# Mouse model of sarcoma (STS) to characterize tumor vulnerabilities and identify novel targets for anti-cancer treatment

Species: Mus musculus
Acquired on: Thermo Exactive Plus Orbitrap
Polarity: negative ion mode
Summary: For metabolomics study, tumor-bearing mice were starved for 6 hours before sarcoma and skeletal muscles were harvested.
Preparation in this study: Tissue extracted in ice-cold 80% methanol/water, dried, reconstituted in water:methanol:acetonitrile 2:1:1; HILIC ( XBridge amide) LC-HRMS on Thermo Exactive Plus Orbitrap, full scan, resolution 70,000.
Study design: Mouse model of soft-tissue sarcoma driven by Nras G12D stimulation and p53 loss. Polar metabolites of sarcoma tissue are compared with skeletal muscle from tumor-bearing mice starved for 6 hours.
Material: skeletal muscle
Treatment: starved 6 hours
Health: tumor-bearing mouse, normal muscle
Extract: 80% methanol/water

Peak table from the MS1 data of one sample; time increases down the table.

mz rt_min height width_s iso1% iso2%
261.055 6.78 1.3e4 21 - -
292.078 6.78 1.2e4 5 - -
171.020 6.78 1.2e4 44 - -
197.093 6.78 1.1e4 18 - -
154.975 6.78 8.9e3 9 - -
172.098 6.78 8.6e3 14 - -
226.996 6.80 3.5e5 25 8 34
684.890 6.80 1.1e5 6 67 -
139.001 6.80 7.2e4 11 - -
170.080 6.80 6.0e4 22 - -
228.064 6.80 3.6e4 23 - -
257.028 6.80 3.6e4 12 - -
714.900 6.80 3.6e4 5 - -
135.044 6.80 2.8e4 78 - -
245.079 6.80 2.7e4 25 - -
282.156 6.80 1.9e4 13 - -
171.103 6.80 1.9e4 184 - -
226.075 6.80 1.8e4 14 - -
187.038 6.80 1.7e4 21 - -
739.943 6.80 1.7e4 5 - -
125.900 6.80 1.6e4 17 - -
196.960 6.80 1.0e4 8 - -
172.977 6.80 9.4e3 8 - -
295.085 6.80 8.7e3 14 - -
291.092 6.80 8.0e3 10 - -
138.023 6.82 8.9e4 8 - -
130.137 6.82 3.7e4 11 - -
315.034 6.82 3.2e4 10 - -
833.978 6.82 2.7e4 5 - -
214.987 6.82 2.6e4 12 - -
211.082 6.82 1.9e4 18 - -
157.087 6.82 1.7e4 94 - -
197.022 6.82 1.3e4 8 - -
199.010 6.82 1.2e4 8 - -
253.217 6.82 1.2e4 25 - -
327.057 6.82 8.9e3 11 - -
214.070 6.82 8.7e3 6 - -
115.004 6.84 3.6e5 10 - -
154.947 6.84 1.2e4 33 - -
198.101 6.84 1.1e4 26 - -
